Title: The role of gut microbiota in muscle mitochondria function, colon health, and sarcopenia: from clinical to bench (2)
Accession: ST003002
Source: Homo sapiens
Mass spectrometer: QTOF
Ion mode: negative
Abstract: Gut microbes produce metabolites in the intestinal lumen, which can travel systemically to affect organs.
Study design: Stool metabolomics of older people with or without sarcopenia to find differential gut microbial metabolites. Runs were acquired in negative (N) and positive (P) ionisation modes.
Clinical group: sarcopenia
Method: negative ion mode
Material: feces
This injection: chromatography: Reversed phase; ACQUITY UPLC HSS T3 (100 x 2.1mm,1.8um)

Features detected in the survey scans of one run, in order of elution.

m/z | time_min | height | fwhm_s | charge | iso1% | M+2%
365.209 | 5.88 | 1.1e3 | 7 | - | - | -
399.147 | 5.88 | 3.2e2 | 2 | - | - | -
392.228 | 5.89 | 1.3e3 | 6 | 1 | 30 | -
405.263 | 5.89 | 6.5e2 | 10 | - | - | -
367.208 | 5.89 | 5.8e2 | 9 | - | - | -
339.180 | 5.89 | 4.3e2 | 13 | - | - | -
454.097 | 5.89 | 3.6e2 | 5 | - | - | -
569.314 | 5.89 | 4.8e2 | 5 | - | - | -
401.087 | 5.89 | 3.4e2 | 2 | - | - | -
258.819 | 5.89 | 3.4e2 | 16 | - | - | -
194.928 | 5.90 | 9.0e2 | 81 | - | - | -
393.193 | 5.90 | 3.6e2 | 24 | - | - | -
981.014 | 5.90 | 2.6e2 | 5 | - | - | -
179.841 | 5.92 | 3.6e2 | 8 | - | - | -
183.139 | 5.93 | 5.7e2 | 8 | - | - | -
409.165 | 5.93 | 4.7e2 | 3 | - | - | -
472.161 | 5.93 | 3.5e2 | 2 | - | - | -
453.248 | 5.94 | 5.9e2 | 37 | - | - | -
257.175 | 5.94 | 3.8e2 | 43 | - | - | -
983.990 | 5.94 | 3.5e2 | 23 | - | - | -
567.298 | 5.94 | 4.8e2 | 18 | - | - | -
268.953 | 5.94 | 3.5e2 | 14 | - | - | -
397.221 | 5.94 | 3.0e2 | 7 | - | - | -
609.327 | 5.95 | 1.2e3 | 5 | 1 | 36 | -
527.267 | 5.95 | 2.6e2 | 3 | - | - | -
393.276 | 5.96 | 2.7e2 | 3 | - | - | -
256.821 | 5.97 | 3.9e2 | 9 | - | - | -
217.850 | 5.97 | 3.9e2 | 10 | - | - | -
166.865 | 5.97 | 3.7e2 | 13 | - | - | -
437.253 | 5.98 | 4.5e2 | 47 | - | - | -
323.185 | 5.98 | 3.4e2 | 2 | - | - | -
110.984 | 5.98 | 3.3e2 | 5 | - | - | -
519.379 | 5.99 | 3.9e2 | 2 | - | - | -
672.323 | 5.99 | 3.3e2 | 3 | - | - | -
253.827 | 5.99 | 3.1e2 | 7 | - | - | -
421.258 | 6.00 | 4.1e2 | 6 | - | - | -
327.216 | 6.00 | 4.1e2 | 3 | - | - | -
192.958 | 6.01 | 8.9e2 | 105 | - | - | -
360.072 | 6.02 | 3.2e2 | 3 | - | - | -
201.802 | 6.03 | 8.8e2 | 122 | - | - | -
414.230 | 6.03 | 4.3e2 | 5 | - | - | -
385.167 | 6.03 | 4.1e2 | 4 | - | - | -
151.040 | 6.03 | 3.9e2 | 2 | - | - | -
551.267 | 6.03 | 2.7e2 | 3 | - | - | -
485.220 | 6.04 | 1.2e3 | 4 | 1 | 25 | -
343.212 | 6.04 | 5.0e2 | 10 | - | - | -
453.284 | 6.04 | 2.7e2 | 5 | - | - | -
330.087 | 6.05 | 8.4e2 | 3 | - | - | -
389.985 | 6.05 | 7.8e2 | 3 | - | - | -
391.982 | 6.05 | 7.0e2 | 3 | - | - | -
314.117 | 6.05 | 4.0e2 | 2 | - | - | -
395.243 | 6.05 | 3.9e2 | 36 | - | - | -
103.977 | 6.05 | 3.2e2 | 15 | - | - | -
356.006 | 6.06 | 7.5e2 | 3 | - | - | -
167.144 | 6.06 | 6.2e2 | 4 | - | - | -
440.273 | 6.06 | 3.4e2 | 14 | - | - | -
525.305 | 6.06 | 2.8e2 | 10 | - | - | -
311.998 | 6.07 | 4.0e2 | 12 | - | - | -
405.264 | 6.09 | 8.4e2 | 4 | - | - | -
325.201 | 6.09 | 4.1e2 | 24 | - | - | -
129.092 | 6.09 | 1.4e3 | 3 | - | - | -
441.241 | 6.09 | 5.3e2 | 3 | - | - | -
253.826 | 6.09 | 2.7e2 | 3 | - | - | -
471.287 | 6.10 | 7.0e2 | 3 | - | - | -
188.137 | 6.10 | 6.3e2 | 28 | - | - | -
468.259 | 6.10 | 4.8e2 | 2 | - | - | -
256.822 | 6.10 | 3.9e2 | 10 | - | - | -
594.336 | 6.10 | 3.4e2 | 5 | - | - | -
489.305 | 6.10 | 3.2e2 | 2 | - | - | -
423.273 | 6.10 | 3.1e2 | 9 | - | - | -
495.330 | 6.11 | 1.2e3 | 4 | 1 | 30 | -
492.280 | 6.11 | 5.6e2 | 5 | - | - | -
243.160 | 6.11 | 4.1e2 | 25 | - | - | -
465.260 | 6.11 | 4.1e2 | 3 | - | - | -
327.217 | 6.11 | 3.8e2 | 11 | - | - | -
493.284 | 6.11 | 3.5e2 | 2 | - | - | -
415.270 | 6.11 | 3.1e2 | 5 | - | - | -
110.984 | 6.11 | 2.8e2 | 3 | - | - | -
429.242 | 6.12 | 6.5e2 | 6 | - | - | -
473.279 | 6.12 | 3.5e2 | 2 | - | - | -
439.269 | 6.13 | 9.3e2 | 35 | - | - | -
500.296 | 6.13 | 3.9e2 | 3 | - | - | -
241.793 | 6.13 | 3.7e2 | 9 | - | - | -
218.876 | 6.13 | 2.8e2 | 3 | - | - | -
257.082 | 6.14 | 6.3e2 | 5 | - | - | -
469.279 | 6.14 | 3.3e2 | 25 | - | - | -
399.237 | 6.14 | 2.7e2 | 6 | - | - | -
455.264 | 6.14 | 9.2e2 | 11 | - | - | -
482.285 | 6.14 | 8.8e2 | 3 | - | - | -
341.195 | 6.14 | 4.6e2 | 10 | - | - | -
442.288 | 6.14 | 2.5e2 | 3 | - | - | -
268.953 | 6.15 | 3.7e2 | 15 | - | - | -
491.299 | 6.16 | 3.1e2 | 10 | - | - | -
409.222 | 6.17 | 3.3e2 | 22 | - | - | -
407.279 | 6.18 | 7.2e2 | 10 | - | - | -
373.933 | 6.18 | 6.3e2 | 3 | - | - | -
315.127 | 6.18 | 4.8e2 | 26 | - | - | -
145.041 | 6.18 | 3.6e2 | 2 | - | - | -
503.335 | 6.18 | 3.0e2 | 3 | - | - | -
114.934 | 6.18 | 3.0e2 | 5 | - | - | -
